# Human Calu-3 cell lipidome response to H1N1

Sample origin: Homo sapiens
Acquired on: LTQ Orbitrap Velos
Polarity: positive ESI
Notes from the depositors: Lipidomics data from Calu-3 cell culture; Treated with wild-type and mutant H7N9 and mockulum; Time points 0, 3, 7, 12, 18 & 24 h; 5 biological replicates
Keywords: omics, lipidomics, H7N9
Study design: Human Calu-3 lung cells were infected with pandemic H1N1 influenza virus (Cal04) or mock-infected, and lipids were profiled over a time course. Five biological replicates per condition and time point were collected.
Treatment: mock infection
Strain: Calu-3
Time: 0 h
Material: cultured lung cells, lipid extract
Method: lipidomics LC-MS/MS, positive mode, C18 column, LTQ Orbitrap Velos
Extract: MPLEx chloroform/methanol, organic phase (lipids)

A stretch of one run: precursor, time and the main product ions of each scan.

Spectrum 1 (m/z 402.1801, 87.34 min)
| m/z | rel. int. |
|---|---|
| 383.3321 | 100 |
| 384.3351 | 84 |
| 385.2002 | 50 |
| 365.3993 | 33 |
| 393.4062 | 22 |
| 283.2865 | 21 |
| 342.1174 | 19 |
| 344.1710 | 19 |
| 358.2010 | 17 |
| 324.1124 | 17 |
| 244.3090 | 16 |
| 234.2179 | 15 |
| 370.2031 | 15 |
| 360.0749 | 15 |
| 304.2321 | 13 |
| 326.1073 | 12 |
| 312.2531 | 11 |
| 286.3245 | 11 |
| 356.3690 | 11 |
| 191.1713 | 10 |
| 268.1741 | 10 |
| 247.0429 | 9 |
| 222.1575 | 9 |
| 316.8774 | 8 |
| 346.1338 | 8 |
| 308.1093 | 8 |
| 163.0154 | 8 |
| 272.2781 | 7 |

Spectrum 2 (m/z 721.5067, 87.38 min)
| m/z | rel. int. |
|---|---|
| 184.0085 | 100 |
| 703.3468 | 83 |
| 661.6443 | 42 |
| 660.8226 | 25 |
| 595.4231 | 24 |
| 663.0245 | 20 |
| 685.3573 | 16 |
| 533.4808 | 14 |
| 665.4209 | 13 |
| 185.0247 | 12 |
| 704.3326 | 12 |
| 711.7764 | 10 |
| 677.2106 | 10 |
| 658.3575 | 10 |
| 677.9963 | 10 |
| 659.1216 | 8 |
| 649.4648 | 8 |
| 675.7655 | 8 |
| 437.3227 | 8 |
| 641.2365 | 7 |
| 581.3436 | 7 |
| 443.1517 | 7 |
| 263.2218 | 7 |
| 639.2097 | 7 |
| 624.5417 | 7 |
| 594.1644 | 6 |
| 589.6865 | 6 |
| 650.4380 | 6 |

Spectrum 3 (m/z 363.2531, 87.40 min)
| m/z | rel. int. |
|---|---|
| 247.0088 | 100 |
| 303.0108 | 78 |
| 345.1714 | 68 |
| 99.1031 | 31 |
| 346.2058 | 21 |
| 149.0035 | 18 |
| 265.1730 | 17 |
| 305.0457 | 12 |
| 327.2227 | 11 |
| 307.1498 | 10 |
| 321.1604 | 9 |
| 331.1843 | 6 |
| 335.2177 | 6 |
| 319.2358 | 4 |
| 304.0135 | 4 |
| 320.0686 | 4 |
| 195.0952 | 4 |
| 299.1957 | 4 |
| 278.0629 | 3 |
| 287.0505 | 3 |
| 285.1699 | 3 |
| 328.2427 | 3 |
| 322.0551 | 3 |
| 301.3118 | 3 |
| 318.1427 | 3 |
| 151.0809 | 3 |
| 181.9607 | 3 |
| 281.1872 | 2 |

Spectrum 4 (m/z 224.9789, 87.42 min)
| m/z | rel. int. |
|---|---|
| 207.1271 | 100 |
| 168.1626 | 33 |
| 208.1139 | 30 |
| 179.1694 | 29 |
| 197.1936 | 28 |
| 164.9783 | 27 |
| 209.2004 | 27 |
| 151.0430 | 25 |
| 141.0085 | 22 |
| 161.1406 | 19 |
| 183.1402 | 17 |
| 216.1389 | 13 |
| 155.0848 | 13 |
| 150.1645 | 12 |
| 164.1585 | 8 |
| 148.0874 | 7 |
| 147.0102 | 5 |

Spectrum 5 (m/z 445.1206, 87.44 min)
| m/z | rel. int. |
|---|---|
| 428.9718 | 100 |
| 427.3891 | 52 |
| 385.1672 | 19 |
| 426.7085 | 9 |
| 311.3472 | 9 |
| 409.2005 | 9 |
| 386.3862 | 9 |
| 298.0087 | 8 |
| 198.2166 | 7 |
| 195.0316 | 7 |
| 429.9556 | 6 |
| 341.0333 | 6 |
| 319.2892 | 6 |
| 436.9370 | 6 |
| 255.1750 | 6 |
| 367.3349 | 6 |
| 387.2643 | 6 |
| 389.3927 | 6 |
| 347.3512 | 5 |
| 417.4681 | 5 |
| 296.8614 | 5 |
| 239.1539 | 5 |
| 357.2410 | 4 |
| 256.2414 | 4 |
| 343.1369 | 4 |
| 351.2401 | 4 |
| 261.1963 | 4 |
| 272.0088 | 4 |

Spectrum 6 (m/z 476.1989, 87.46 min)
| m/z | rel. int. |
|---|---|
| 459.2227 | 100 |
| 458.4237 | 26 |
| 457.4651 | 17 |
| 416.2003 | 9 |
| 369.1396 | 8 |
| 418.1177 | 4 |
| 420.2109 | 4 |
| 412.9234 | 4 |
| 434.3392 | 4 |
| 390.2274 | 3 |
| 419.4821 | 3 |
| 432.2132 | 3 |
| 374.2111 | 2 |
| 440.0187 | 2 |
| 391.0245 | 2 |
| 417.1326 | 2 |
| 448.2381 | 2 |

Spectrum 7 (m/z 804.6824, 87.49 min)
| m/z | rel. int. |
|---|---|
| 184.0184 | 100 |
| 786.6686 | 23 |
| 787.5950 | 23 |
| 591.4326 | 14 |
| 760.6339 | 14 |
| 744.8396 | 10 |
| 714.5575 | 9 |
| 186.0976 | 8 |
| 768.8932 | 8 |
| 745.6431 | 8 |
| 621.6370 | 6 |
| 716.7803 | 6 |
| 663.4502 | 6 |
| 699.1011 | 5 |
| 730.5798 | 5 |
| 658.7906 | 5 |
| 420.2868 | 5 |
| 757.5438 | 4 |
| 650.6415 | 4 |
| 453.2213 | 4 |
| 473.5233 | 4 |
| 746.9160 | 4 |
| 682.1715 | 4 |
| 580.4493 | 4 |
| 800.4583 | 4 |
| 533.5111 | 4 |
| 617.6237 | 4 |
| 593.6242 | 4 |

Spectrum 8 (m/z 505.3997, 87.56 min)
| m/z | rel. int. |
|---|---|
| 487.4048 | 100 |
| 445.2266 | 41 |
| 497.0481 | 25 |
| 488.3580 | 20 |
| 459.5034 | 14 |
| 429.3889 | 9 |
| 447.3367 | 9 |
| 421.2330 | 8 |
| 460.9011 | 7 |
| 443.3684 | 7 |
| 496.2855 | 7 |
| 469.2761 | 6 |
| 463.2282 | 6 |
| 428.4060 | 6 |
| 420.3155 | 6 |
| 461.6739 | 6 |
| 317.1772 | 5 |
| 405.4190 | 5 |
| 446.2571 | 5 |
| 138.8247 | 5 |
| 383.3032 | 5 |
| 427.4102 | 5 |
| 343.2804 | 5 |
| 462.3385 | 4 |
| 389.2411 | 4 |
| 411.2539 | 4 |
| 403.3407 | 4 |
| 442.1385 | 4 |

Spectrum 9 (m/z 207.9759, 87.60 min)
| m/z | rel. int. |
|---|---|
| 190.1358 | 100 |
| 193.1407 | 62 |
| 166.1933 | 36 |
| 191.0607 | 27 |
| 137.1165 | 26 |
| 98.9237 | 15 |
| 135.1062 | 11 |
| 149.0901 | 11 |
| 167.0449 | 10 |
| 205.0739 | 8 |
| 74.0536 | 8 |
| 119.1545 | 3 |

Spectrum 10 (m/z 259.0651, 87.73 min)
| m/z | rel. int. |
|---|---|
| 241.1770 | 100 |
| 199.1990 | 92 |
| 217.0868 | 78 |
| 242.1555 | 42 |
| 213.1013 | 40 |
| 240.2642 | 27 |
| 90.1133 | 23 |
| 185.1389 | 22 |
| 175.1517 | 19 |
| 203.2402 | 18 |
| 159.1173 | 16 |
| 149.1948 | 15 |
| 231.0950 | 15 |
| 191.1729 | 14 |
| 161.1903 | 13 |
| 227.2586 | 13 |
| 133.1688 | 13 |
| 214.0814 | 12 |
| 121.0775 | 11 |
| 157.0352 | 10 |
| 147.0835 | 10 |
| 201.1480 | 10 |
| 238.2738 | 9 |
| 182.0440 | 8 |
| 181.1733 | 7 |
| 223.9962 | 7 |
| 223.1338 | 7 |
| 72.0519 | 7 |

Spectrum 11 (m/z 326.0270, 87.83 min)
| m/z | rel. int. |
|---|---|
| 266.9890 | 100 |
| 266.0053 | 42 |
| 224.9786 | 32 |
| 223.9779 | 6 |
| 222.9934 | 3 |

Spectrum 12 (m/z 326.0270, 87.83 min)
| m/z | rel. int. |
|---|---|
| 265.9825 | 100 |
| 266.9747 | 35 |
| 265.0699 | 9 |
| 308.2573 | 7 |
| 307.2991 | 4 |
| 309.1686 | 4 |
| 233.2578 | 3 |

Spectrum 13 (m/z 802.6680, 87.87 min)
| m/z | rel. int. |
|---|---|
| 183.9545 | 100 |
| 784.9645 | 25 |
| 742.5404 | 22 |
| 794.0239 | 12 |
| 546.5400 | 8 |
| 785.7712 | 8 |
| 767.7743 | 6 |
| 520.6399 | 5 |
| 793.0836 | 5 |
| 593.2496 | 5 |
| 550.5273 | 5 |
| 720.7341 | 5 |
| 617.6460 | 5 |
| 729.4188 | 4 |
| 439.1859 | 4 |
| 574.5513 | 4 |
| 634.1043 | 4 |
| 744.8534 | 4 |
| 760.6084 | 4 |
| 559.4467 | 4 |
| 602.6384 | 3 |
| 718.3486 | 3 |
| 632.5983 | 3 |
| 340.3295 | 3 |
| 758.4962 | 3 |
| 560.3608 | 3 |
| 573.5914 | 3 |
| 379.0974 | 3 |

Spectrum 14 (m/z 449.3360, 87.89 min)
| m/z | rel. int. |
|---|---|
| 266.9850 | 100 |
| 224.9795 | 55 |
| 265.0034 | 52 |
| 304.9454 | 44 |
| 266.0064 | 41 |
| 206.9652 | 39 |
| 149.0230 | 37 |
| 273.2960 | 35 |
| 123.1167 | 34 |
| 175.8012 | 33 |
| 295.8102 | 33 |
| 333.8567 | 32 |
| 290.7190 | 32 |
| 222.9714 | 32 |
| 151.1340 | 31 |
| 382.3063 | 31 |

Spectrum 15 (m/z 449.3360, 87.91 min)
| m/z | rel. int. |
|---|---|
| 431.3599 | 100 |
| 391.1296 | 48 |
| 389.0625 | 40 |
| 432.3579 | 30 |
| 291.1461 | 24 |
| 141.1873 | 17 |
| 403.2593 | 14 |
| 371.2072 | 12 |
| 440.5378 | 12 |
| 408.2299 | 11 |
| 142.1497 | 11 |
| 433.1591 | 10 |
| 390.1105 | 9 |
| 413.1639 | 9 |
| 367.1077 | 8 |
| 393.1783 | 8 |
| 417.2179 | 8 |
| 309.2378 | 7 |
| 289.1002 | 6 |
| 405.2726 | 6 |
| 377.2052 | 6 |
| 179.1224 | 6 |
| 359.4315 | 6 |
| 406.0650 | 6 |
| 361.2435 | 6 |
| 365.2352 | 5 |
| 295.0610 | 5 |
| 387.7160 | 5 |

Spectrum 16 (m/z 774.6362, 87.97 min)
| m/z | rel. int. |
|---|---|
| 183.9800 | 100 |
| 756.6583 | 20 |
| 731.5199 | 9 |
| 714.3593 | 9 |
| 700.6522 | 6 |
| 656.9276 | 5 |
| 738.8894 | 5 |
| 545.5645 | 5 |
| 589.3478 | 4 |
| 730.5966 | 4 |
| 757.6777 | 4 |
| 738.2181 | 4 |
| 633.6521 | 3 |
| 742.5752 | 3 |
| 184.9482 | 3 |
| 758.3092 | 3 |
| 587.5947 | 3 |
| 732.4362 | 3 |
| 618.4958 | 3 |
| 546.6993 | 3 |
| 680.3135 | 3 |
| 423.9535 | 2 |
| 518.6137 | 2 |
| 687.0491 | 2 |
| 716.2189 | 2 |
| 765.4147 | 2 |
| 750.3170 | 2 |
| 435.1764 | 2 |

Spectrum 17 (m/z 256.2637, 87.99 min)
| m/z | rel. int. |
|---|---|
| 238.2055 | 100 |
| 239.0957 | 75 |
| 196.1483 | 42 |
| 198.1562 | 42 |
| 214.0751 | 25 |
| 213.0394 | 14 |
| 156.0492 | 12 |
| 154.1702 | 11 |
| 192.1277 | 11 |
| 195.2473 | 8 |
| 186.1247 | 8 |
| 142.0497 | 7 |
| 178.0852 | 7 |
| 214.9875 | 6 |
| 211.1364 | 6 |
| 200.1561 | 5 |
| 233.0656 | 5 |
| 83.0206 | 5 |
| 153.1274 | 5 |
| 123.0799 | 4 |
| 177.1727 | 4 |
| 236.2401 | 3 |
| 113.0230 | 3 |
| 172.1996 | 3 |
| 137.1448 | 3 |
| 158.0430 | 3 |
| 209.2387 | 3 |
| 116.1196 | 3 |

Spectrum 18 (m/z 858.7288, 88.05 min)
| m/z | rel. int. |
|---|---|
| 184.0122 | 100 |
| 840.5848 | 19 |
| 841.5833 | 18 |
| 185.0430 | 11 |
| 785.0082 | 7 |
| 799.0085 | 6 |
| 601.8738 | 5 |
| 822.3787 | 5 |
| 675.6483 | 5 |
| 826.6627 | 4 |
| 777.1891 | 4 |
| 796.9437 | 3 |
| 772.5243 | 3 |
| 771.7206 | 3 |
| 686.8179 | 3 |
| 823.3542 | 3 |
| 773.5170 | 3 |
| 713.8179 | 3 |
| 831.2648 | 2 |
| 548.1947 | 2 |
| 774.1570 | 2 |
| 573.5629 | 2 |
| 724.4766 | 2 |
| 802.2557 | 2 |
| 602.7406 | 2 |

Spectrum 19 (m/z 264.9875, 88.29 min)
| m/z | rel. int. |
|---|---|
| 222.9762 | 100 |
| 264.9867 | 84 |
| 223.9778 | 48 |
| 224.9785 | 14 |
| 221.9923 | 8 |
| 247.9719 | 4 |

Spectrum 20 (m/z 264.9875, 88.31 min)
| m/z | rel. int. |
|---|---|
| 247.1542 | 100 |
| 207.0837 | 40 |
| 246.2035 | 33 |
| 181.1025 | 30 |
| 229.1671 | 22 |
| 204.8961 | 20 |
| 167.1371 | 17 |
| 248.2075 | 13 |
| 149.1124 | 11 |
| 121.0670 | 11 |
| 109.1040 | 10 |
| 163.1399 | 10 |
| 219.1082 | 10 |
| 209.2277 | 10 |
| 222.1850 | 9 |
| 205.9391 | 8 |
| 237.1347 | 8 |
| 193.1652 | 7 |
| 178.1379 | 7 |
| 234.2085 | 7 |
| 137.1478 | 7 |
| 177.1636 | 6 |
| 139.1378 | 6 |
| 123.1257 | 5 |
| 208.2429 | 4 |
| 81.0482 | 4 |
| 169.1991 | 3 |
| 223.2371 | 3 |

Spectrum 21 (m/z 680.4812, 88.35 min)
| m/z | rel. int. |
|---|---|
| 662.4360 | 100 |
| 663.4647 | 74 |
| 624.4003 | 68 |
| 622.4193 | 26 |
| 620.0150 | 23 |
| 664.1959 | 14 |
| 638.5265 | 14 |
| 568.3839 | 13 |
| 603.5587 | 12 |
| 561.3832 | 10 |
| 590.6663 | 9 |
| 620.8695 | 9 |
| 595.4223 | 9 |
| 582.0364 | 8 |
| 644.3538 | 8 |
| 531.9263 | 8 |
| 576.1846 | 7 |
| 635.5649 | 7 |
| 671.5695 | 7 |
| 636.7610 | 7 |
| 608.4186 | 6 |
| 472.3344 | 6 |
| 645.6833 | 6 |
| 616.4492 | 6 |
| 648.6683 | 5 |
| 534.4421 | 5 |
| 544.2725 | 5 |
| 578.6779 | 5 |

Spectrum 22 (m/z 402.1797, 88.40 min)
| m/z | rel. int. |
|---|---|
| 384.2177 | 100 |
| 283.2613 | 65 |
| 383.4145 | 62 |
| 385.2079 | 62 |
| 342.0968 | 47 |
| 366.2266 | 33 |
| 344.0439 | 31 |
| 360.0900 | 20 |
| 367.1171 | 16 |
| 358.8719 | 15 |
| 298.1324 | 13 |
| 299.0844 | 13 |
| 247.1532 | 11 |
| 316.9164 | 10 |
| 356.7489 | 9 |
| 157.0338 | 9 |
| 235.0548 | 9 |
| 261.9511 | 8 |
| 280.1357 | 8 |
| 339.2326 | 8 |
| 148.1818 | 8 |
| 155.0173 | 8 |
| 271.1868 | 8 |
| 353.1809 | 7 |
| 242.7713 | 7 |
| 219.1850 | 7 |
| 268.1184 | 7 |
| 191.0970 | 7 |

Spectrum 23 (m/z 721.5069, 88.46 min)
| m/z | rel. int. |
|---|---|
| 703.5457 | 100 |
| 183.9865 | 95 |
| 661.3070 | 39 |
| 704.4847 | 27 |
| 702.6532 | 24 |
| 595.4714 | 22 |
| 675.3204 | 16 |
| 659.8859 | 13 |
| 594.4781 | 12 |
| 663.1820 | 11 |
| 664.1357 | 9 |
| 633.4600 | 9 |
| 685.6882 | 9 |
| 679.2676 | 8 |
| 639.3381 | 8 |
| 677.4028 | 8 |
| 686.3545 | 8 |
| 577.3322 | 7 |
| 533.4945 | 7 |
| 665.4752 | 7 |
| 295.2957 | 7 |
| 394.3714 | 7 |
| 539.4026 | 6 |
| 480.3972 | 6 |
| 573.6606 | 6 |
| 371.2474 | 6 |
| 537.8744 | 6 |
| 464.3482 | 6 |

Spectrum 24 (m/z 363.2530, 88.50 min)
| m/z | rel. int. |
|---|---|
| 247.0823 | 100 |
| 303.0033 | 92 |
| 345.2899 | 81 |
| 149.0753 | 22 |
| 99.1111 | 20 |
| 265.1561 | 18 |
| 346.1989 | 16 |
| 305.1590 | 14 |
| 321.0882 | 12 |
| 307.1343 | 11 |
| 304.0308 | 11 |
| 195.1295 | 10 |
| 317.2041 | 10 |
| 320.1472 | 9 |
| 327.1491 | 8 |
| 319.2409 | 6 |
| 331.1789 | 5 |
| 293.3014 | 5 |
| 275.2256 | 5 |
| 261.2072 | 4 |
| 285.3114 | 4 |
| 322.1660 | 4 |
| 301.2213 | 4 |
| 277.9360 | 3 |
| 269.1360 | 3 |
| 169.1516 | 3 |
| 318.2249 | 3 |
| 205.0381 | 3 |

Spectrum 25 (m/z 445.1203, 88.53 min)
| m/z | rel. int. |
|---|---|
| 429.0658 | 100 |
| 427.2732 | 75 |
| 385.1596 | 65 |
| 428.2368 | 40 |
| 436.6953 | 36 |
| 387.1446 | 32 |
| 311.2927 | 29 |
| 402.0831 | 26 |
| 403.3365 | 23 |
| 371.3643 | 19 |
| 401.2401 | 17 |
| 430.6625 | 17 |
| 426.4761 | 15 |
| 360.9720 | 15 |
| 329.2245 | 14 |
| 399.3443 | 12 |
| 341.1949 | 12 |
| 369.2960 | 12 |
| 417.1656 | 11 |
| 363.2381 | 11 |
| 295.1086 | 11 |
| 413.1391 | 10 |
| 181.0739 | 10 |
| 356.3898 | 9 |
| 382.3369 | 9 |
| 379.2438 | 9 |
| 409.2917 | 9 |
| 387.8489 | 9 |

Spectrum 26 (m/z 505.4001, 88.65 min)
| m/z | rel. int. |
|---|---|
| 487.3570 | 100 |
| 488.2939 | 48 |
| 445.1845 | 34 |
| 469.3311 | 18 |
| 496.9318 | 18 |
| 447.1751 | 16 |
| 446.0657 | 13 |
| 496.2626 | 11 |
| 443.2487 | 11 |
| 461.1522 | 10 |
| 347.2076 | 9 |
| 420.8440 | 8 |
| 470.2458 | 7 |
| 462.1061 | 7 |
| 485.7995 | 7 |
| 417.3671 | 7 |
| 391.3136 | 6 |
| 449.5335 | 6 |
| 463.3212 | 6 |
| 378.2307 | 6 |
| 393.2663 | 6 |
| 464.2068 | 6 |
| 489.2329 | 5 |
| 389.7505 | 5 |
| 428.4862 | 5 |
| 193.1152 | 5 |
| 319.1061 | 5 |
| 369.1378 | 4 |

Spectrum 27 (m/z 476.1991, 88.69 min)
| m/z | rel. int. |
|---|---|
| 459.2723 | 100 |
| 458.4976 | 23 |
| 457.4719 | 10 |
| 416.1412 | 9 |
| 417.2751 | 7 |
| 369.1917 | 6 |
| 418.1336 | 5 |
| 420.2825 | 4 |
| 467.3356 | 4 |
| 434.6909 | 4 |
| 430.0952 | 4 |
| 391.1988 | 4 |
| 439.9854 | 3 |
| 432.5308 | 3 |
| 349.2293 | 3 |
| 379.8467 | 2 |
| 442.1540 | 2 |

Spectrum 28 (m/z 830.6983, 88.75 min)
| m/z | rel. int. |
|---|---|
| 183.9736 | 100 |
| 812.5601 | 16 |
| 574.4895 | 7 |
| 813.8199 | 5 |
| 821.7219 | 4 |
| 746.4933 | 3 |
| 689.6664 | 2 |
| 801.6538 | 2 |
| 772.5658 | 2 |
| 546.6486 | 2 |
| 743.7054 | 2 |
| 783.8130 | 2 |

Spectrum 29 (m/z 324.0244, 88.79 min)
| m/z | rel. int. |
|---|---|
| 263.9092 | 100 |
| 264.9507 | 41 |
| 306.2860 | 18 |
| 136.9421 | 7 |
| 278.1918 | 6 |
| 262.2898 | 5 |
| 263.2327 | 5 |
| 266.0788 | 4 |
| 281.1847 | 4 |
| 315.3193 | 4 |
| 280.1823 | 4 |
| 282.0963 | 4 |
| 296.1648 | 3 |
| 212.2136 | 3 |
| 279.1316 | 3 |
| 139.0401 | 2 |
| 225.0928 | 2 |
| 239.0465 | 2 |

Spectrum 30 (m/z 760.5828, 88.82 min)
| m/z | rel. int. |
|---|---|
| 183.9952 | 100 |
| 742.5872 | 23 |
| 743.5179 | 15 |
| 547.4332 | 13 |
| 700.3204 | 8 |
| 505.1774 | 7 |
| 281.1489 | 6 |
| 503.1533 | 5 |
| 619.6403 | 5 |
| 504.2805 | 5 |
| 751.7408 | 5 |
| 431.1368 | 4 |
| 702.2549 | 4 |
| 506.2216 | 3 |
| 701.2360 | 3 |
| 703.0334 | 3 |
| 729.4576 | 3 |
| 430.2785 | 3 |
| 674.8268 | 3 |
| 561.3506 | 3 |
| 725.5194 | 3 |
| 283.0144 | 3 |
| 716.3704 | 2 |
| 282.1433 | 2 |
| 724.3605 | 2 |
| 476.8242 | 2 |

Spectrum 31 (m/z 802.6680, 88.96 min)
| m/z | rel. int. |
|---|---|
| 184.0339 | 100 |
| 784.5212 | 39 |
| 785.3882 | 8 |
| 793.5442 | 6 |
| 742.8529 | 5 |
| 757.0876 | 5 |
| 767.1951 | 5 |
| 758.4250 | 4 |
| 567.4297 | 4 |
| 517.9646 | 4 |
| 510.5587 | 4 |
| 714.5846 | 3 |
| 560.5068 | 3 |
| 743.8209 | 3 |
| 764.6610 | 3 |
| 545.5361 | 3 |
| 715.6041 | 3 |
| 759.7413 | 3 |
| 485.2626 | 3 |
| 679.7695 | 3 |
| 553.2680 | 3 |
| 527.4011 | 3 |
| 744.7528 | 2 |
| 564.8101 | 2 |
| 536.3220 | 2 |
| 671.6156 | 2 |
| 730.9451 | 2 |
| 770.6819 | 2 |

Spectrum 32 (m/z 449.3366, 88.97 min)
| m/z | rel. int. |
|---|---|
| 267.0073 | 100 |
| 266.9833 | 96 |
| 266.0059 | 86 |
| 224.9791 | 84 |
| 304.9464 | 80 |
| 310.2486 | 48 |
| 149.0216 | 47 |
| 207.9674 | 47 |
| 206.9686 | 44 |
| 316.8371 | 43 |
| 404.3912 | 39 |
| 166.0798 | 39 |
| 150.0253 | 38 |
| 340.6830 | 38 |
| 92.0325 | 37 |
| 277.1059 | 34 |
| 130.9640 | 33 |

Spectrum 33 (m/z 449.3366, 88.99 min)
| m/z | rel. int. |
|---|---|
| 431.3138 | 100 |
| 389.1739 | 40 |
| 432.3045 | 32 |
| 391.0928 | 18 |
| 406.0001 | 16 |
| 388.1392 | 15 |
| 412.8753 | 15 |
| 407.1493 | 11 |
| 390.2887 | 11 |
| 433.3263 | 11 |
| 290.1639 | 10 |
| 291.2010 | 9 |
| 417.1509 | 8 |
| 392.2064 | 7 |
| 141.0591 | 7 |
| 361.4038 | 7 |
| 289.2792 | 6 |
| 393.2950 | 6 |
| 440.2124 | 6 |
| 385.0959 | 6 |
| 350.0813 | 6 |
| 364.1421 | 5 |
| 321.2530 | 5 |
| 369.1382 | 5 |
| 381.4184 | 5 |
| 281.1833 | 5 |
| 371.2530 | 5 |
| 309.3357 | 5 |

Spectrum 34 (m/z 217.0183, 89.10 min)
| m/z | rel. int. |
|---|---|
| 156.9629 | 100 |
| 199.1104 | 84 |
| 158.0185 | 47 |
| 155.0477 | 39 |
| 129.0429 | 29 |
| 180.9966 | 26 |
| 189.2072 | 24 |
| 140.1041 | 21 |
| 173.1115 | 20 |
| 175.1420 | 18 |
| 123.0140 | 17 |
| 147.1580 | 17 |
| 176.0119 | 12 |
| 114.1262 | 11 |
| 200.0943 | 9 |
| 158.9676 | 8 |
| 181.9248 | 7 |
| 173.8821 | 7 |
| 71.0359 | 6 |
| 171.2106 | 4 |
| 115.1143 | 4 |

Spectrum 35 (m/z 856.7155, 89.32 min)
| m/z | rel. int. |
|---|---|
| 183.9746 | 100 |
| 839.7753 | 9 |
| 797.4972 | 8 |
| 838.1731 | 6 |
| 838.9972 | 5 |
| 796.4701 | 5 |
| 769.4188 | 5 |
| 771.6895 | 5 |
| 798.6223 | 4 |
| 712.4659 | 2 |
| 814.7628 | 2 |
| 754.3954 | 2 |
| 742.6676 | 2 |

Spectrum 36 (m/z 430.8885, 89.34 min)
| m/z | rel. int. |
|---|---|
| 320.8854 | 100 |
| 318.8877 | 51 |
| 208.8991 | 13 |
| 210.9159 | 5 |
| 413.2869 | 4 |
| 343.0256 | 3 |
| 311.3395 | 3 |
| 412.3065 | 2 |

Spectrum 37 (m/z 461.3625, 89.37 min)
| m/z | rel. int. |
|---|---|
| 443.3636 | 100 |
| 444.2368 | 50 |
| 401.1599 | 47 |
| 289.1772 | 32 |
| 452.7837 | 30 |
| 419.0788 | 25 |
| 425.3362 | 24 |
| 303.0856 | 23 |
| 403.1634 | 21 |
| 321.1452 | 16 |
| 387.2467 | 14 |
| 404.1130 | 14 |
| 141.1109 | 13 |
| 459.2579 | 12 |
| 155.1959 | 12 |
| 255.2228 | 11 |
| 415.4174 | 10 |
| 235.2045 | 9 |
| 376.3128 | 9 |
| 420.1740 | 8 |
| 402.4480 | 8 |
| 307.2932 | 8 |
| 399.3681 | 8 |
| 364.1685 | 7 |
| 417.3081 | 7 |
| 343.0722 | 7 |
| 356.3744 | 6 |
| 398.4051 | 6 |

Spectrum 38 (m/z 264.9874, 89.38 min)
| m/z | rel. int. |
|---|---|
| 222.9762 | 100 |
| 264.9866 | 81 |
| 223.9778 | 55 |
| 224.9785 | 17 |
| 221.9924 | 8 |
| 247.9717 | 4 |

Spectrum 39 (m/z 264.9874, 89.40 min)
| m/z | rel. int. |
|---|---|
| 247.2063 | 100 |
| 219.1329 | 20 |
| 223.0434 | 19 |
| 205.0652 | 15 |
| 209.0979 | 13 |
| 191.0215 | 13 |
| 151.0685 | 11 |
| 207.0566 | 10 |
| 246.2838 | 10 |
| 222.1243 | 9 |
| 221.0512 | 9 |
| 206.1082 | 9 |
| 177.1201 | 8 |
| 149.1059 | 7 |
| 192.1299 | 7 |
| 229.1635 | 7 |
| 194.1586 | 6 |
| 173.0950 | 5 |
| 237.1765 | 5 |
| 181.0898 | 4 |
| 163.1254 | 4 |
| 167.0796 | 4 |
| 123.1187 | 4 |
| 135.0439 | 4 |
| 218.1407 | 3 |
| 137.1247 | 3 |
| 113.1514 | 3 |
| 168.1813 | 3 |

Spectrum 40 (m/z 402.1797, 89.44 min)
| m/z | rel. int. |
|---|---|
| 385.2949 | 100 |
| 384.3367 | 74 |
| 342.0836 | 73 |
| 393.2841 | 68 |
| 283.3359 | 66 |
| 383.4461 | 60 |
| 365.4201 | 44 |
| 366.3723 | 44 |
| 344.2159 | 44 |
| 253.1957 | 33 |
| 360.2925 | 29 |
| 287.1577 | 29 |
| 317.1850 | 20 |
| 177.1806 | 19 |
| 370.1965 | 18 |
| 205.1103 | 18 |
| 289.1660 | 17 |
| 318.1408 | 17 |
| 329.0825 | 16 |
| 271.1917 | 16 |
| 135.1377 | 15 |
| 356.3489 | 15 |
| 390.1147 | 14 |
| 359.2666 | 14 |
| 201.0751 | 14 |
| 248.0970 | 14 |
| 258.2246 | 13 |
| 164.1930 | 13 |

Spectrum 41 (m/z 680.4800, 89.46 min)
| m/z | rel. int. |
|---|---|
| 662.5504 | 100 |
| 663.5229 | 87 |
| 624.4982 | 43 |
| 595.2487 | 18 |
| 622.1239 | 17 |
| 644.4597 | 15 |
| 620.3298 | 13 |
| 671.6574 | 12 |
| 635.6673 | 10 |
| 596.0656 | 10 |
| 636.4710 | 9 |
| 568.5369 | 9 |
| 617.6724 | 8 |
| 488.0824 | 7 |
| 323.2191 | 7 |
| 604.3619 | 7 |
| 578.3718 | 7 |
| 477.4339 | 7 |
| 537.1977 | 6 |
| 606.6952 | 6 |
| 534.5303 | 6 |
| 651.8986 | 5 |
| 598.8339 | 5 |
| 394.1249 | 5 |
| 634.1716 | 5 |
| 309.1669 | 5 |
| 522.5033 | 5 |
| 410.3504 | 5 |

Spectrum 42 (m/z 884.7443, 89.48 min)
| m/z | rel. int. |
|---|---|
| 183.9965 | 100 |
| 866.6702 | 47 |
| 867.4944 | 20 |
| 854.6589 | 18 |
| 825.7930 | 18 |
| 824.7231 | 13 |
| 698.3889 | 12 |
| 876.4410 | 11 |
| 799.6681 | 10 |
| 868.1238 | 9 |
| 849.2262 | 8 |
| 699.2467 | 8 |
| 840.1863 | 8 |
| 862.1578 | 7 |
| 848.3037 | 7 |
| 504.3421 | 7 |
| 491.4164 | 6 |
| 683.6433 | 6 |
| 770.8857 | 5 |
| 684.4590 | 5 |
| 616.5475 | 5 |
| 841.5963 | 5 |
| 658.7948 | 5 |
| 844.4797 | 5 |
| 704.5977 | 5 |
| 589.2537 | 4 |
| 802.6870 | 4 |
| 500.2196 | 4 |

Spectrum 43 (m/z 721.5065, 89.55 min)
| m/z | rel. int. |
|---|---|
| 184.0178 | 100 |
| 703.6316 | 80 |
| 704.5177 | 38 |
| 595.3420 | 33 |
| 661.0280 | 31 |
| 636.1925 | 29 |
| 661.7152 | 25 |
| 702.8777 | 24 |
| 497.6062 | 14 |
| 677.3395 | 13 |
| 637.3821 | 13 |
| 608.8613 | 12 |
| 662.7067 | 11 |
| 185.0413 | 10 |
| 679.4238 | 9 |
| 491.3878 | 9 |
| 649.1348 | 9 |
| 658.0627 | 8 |
| 583.4531 | 8 |
| 605.3135 | 8 |
| 594.3694 | 7 |
| 533.4212 | 7 |
| 694.2922 | 7 |
| 549.0405 | 7 |
| 519.1895 | 7 |
| 401.9619 | 6 |
| 520.6283 | 6 |
| 685.5398 | 6 |

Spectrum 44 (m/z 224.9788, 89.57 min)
| m/z | rel. int. |
|---|---|
| 207.0447 | 100 |
| 208.1163 | 36 |
| 164.1822 | 21 |
| 181.0837 | 20 |
| 197.2106 | 13 |
| 153.1441 | 11 |
| 155.1441 | 10 |
| 182.0371 | 8 |
| 163.0114 | 8 |
| 189.1396 | 7 |
| 208.9844 | 7 |
| 71.0747 | 5 |

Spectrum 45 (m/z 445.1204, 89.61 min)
| m/z | rel. int. |
|---|---|
| 427.2342 | 100 |
| 429.1164 | 67 |
| 428.3123 | 62 |
| 371.2796 | 27 |
| 384.2851 | 24 |
| 400.9151 | 22 |
| 385.2108 | 18 |
| 426.3356 | 17 |
| 321.2745 | 13 |
| 360.2896 | 13 |
| 386.2106 | 12 |
| 309.3172 | 11 |
| 329.2011 | 11 |
| 223.0653 | 9 |
| 141.0944 | 8 |
| 399.1331 | 7 |
| 341.1510 | 7 |
| 431.0989 | 7 |
| 349.3467 | 7 |
| 404.1294 | 6 |
| 151.0741 | 6 |
| 339.0957 | 6 |
| 311.2788 | 6 |
| 433.4353 | 6 |
| 202.0682 | 6 |
| 257.1831 | 5 |
| 333.2988 | 5 |
| 291.1892 | 5 |

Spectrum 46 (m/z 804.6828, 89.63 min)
| m/z | rel. int. |
|---|---|
| 183.9504 | 100 |
| 786.6689 | 48 |
| 787.6101 | 22 |
| 690.6919 | 11 |
| 591.3716 | 11 |
| 774.5278 | 8 |
| 619.5995 | 8 |
| 548.3470 | 8 |
| 602.9149 | 7 |
| 547.4438 | 6 |
| 719.4916 | 6 |
| 520.2072 | 6 |
| 744.4222 | 6 |
| 761.4795 | 6 |
| 769.6245 | 6 |
| 795.4597 | 6 |
| 742.7019 | 5 |
| 735.1830 | 5 |
| 730.5166 | 5 |
| 535.4421 | 5 |
| 722.3752 | 4 |
| 776.8894 | 4 |
| 768.2360 | 4 |
| 521.3007 | 4 |
| 790.3813 | 4 |
| 577.7254 | 4 |
| 745.5719 | 4 |
| 650.1659 | 4 |

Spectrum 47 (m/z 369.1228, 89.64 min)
| m/z | rel. int. |
|---|---|
| 149.0447 | 100 |
| 327.0776 | 51 |
| 299.0611 | 43 |
| 369.1245 | 42 |
| 281.0506 | 35 |
| 167.0551 | 20 |
| 147.0655 | 8 |
| 337.0338 | 6 |
| 104.9924 | 6 |
| 106.0863 | 5 |
| 225.0419 | 4 |
| 283.9085 | 3 |
| 95.0856 | 3 |
| 109.1012 | 3 |
| 135.1170 | 2 |
| 161.1331 | 2 |

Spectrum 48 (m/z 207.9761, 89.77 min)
| m/z | rel. int. |
|---|---|
| 180.1453 | 100 |
| 137.0553 | 98 |
| 149.0162 | 92 |
| 191.1090 | 83 |
| 148.0084 | 77 |
| 136.1535 | 70 |
| 163.0728 | 68 |
| 189.1887 | 56 |
| 149.9963 | 55 |
| 138.0750 | 42 |
| 164.1039 | 36 |
| 122.9291 | 33 |
| 166.9871 | 27 |
| 166.1040 | 27 |
| 192.9221 | 12 |

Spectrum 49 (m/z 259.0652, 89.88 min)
| m/z | rel. int. |
|---|---|
| 241.2513 | 100 |
| 217.0710 | 76 |
| 199.0838 | 59 |
| 242.1216 | 27 |
| 175.0510 | 26 |
| 203.1490 | 25 |
| 201.0706 | 17 |
| 231.1232 | 15 |
| 200.0255 | 15 |
| 185.0790 | 15 |
| 230.1898 | 14 |
| 156.9645 | 13 |
| 213.1228 | 12 |
| 171.1021 | 9 |
| 215.1237 | 8 |
| 139.0775 | 7 |
| 134.9677 | 7 |
| 193.0844 | 6 |
| 140.1100 | 6 |
| 158.1300 | 6 |
| 216.0508 | 6 |
| 142.1163 | 6 |
| 177.0559 | 5 |
| 181.0895 | 5 |
| 218.0328 | 5 |
| 147.1155 | 4 |
| 205.2056 | 4 |
| 114.9761 | 4 |

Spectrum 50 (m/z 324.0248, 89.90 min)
| m/z | rel. int. |
|---|---|
| 263.9226 | 100 |
| 264.9550 | 52 |
| 306.2487 | 21 |
| 305.2240 | 21 |
| 267.1936 | 6 |
| 282.0908 | 5 |
| 179.0643 | 4 |
| 268.0769 | 4 |
| 217.0415 | 4 |
| 260.0890 | 3 |
| 253.2808 | 3 |
| 239.0352 | 3 |
| 236.0708 | 3 |
| 192.1268 | 3 |
| 278.2571 | 2 |
| 262.1680 | 2 |
| 280.1762 | 2 |
| 185.0862 | 2 |

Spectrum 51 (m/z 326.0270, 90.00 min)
| m/z | rel. int. |
|---|---|
| 266.9892 | 100 |
| 266.0056 | 42 |
| 224.9787 | 34 |
| 223.9781 | 6 |
| 222.9937 | 3 |

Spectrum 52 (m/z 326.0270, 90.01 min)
| m/z | rel. int. |
|---|---|
| 265.9888 | 100 |
| 266.9604 | 36 |
| 308.2742 | 7 |
| 265.0582 | 6 |
| 309.0874 | 5 |
| 233.2587 | 4 |
| 284.2039 | 3 |
| 268.1105 | 3 |
| 269.2562 | 2 |
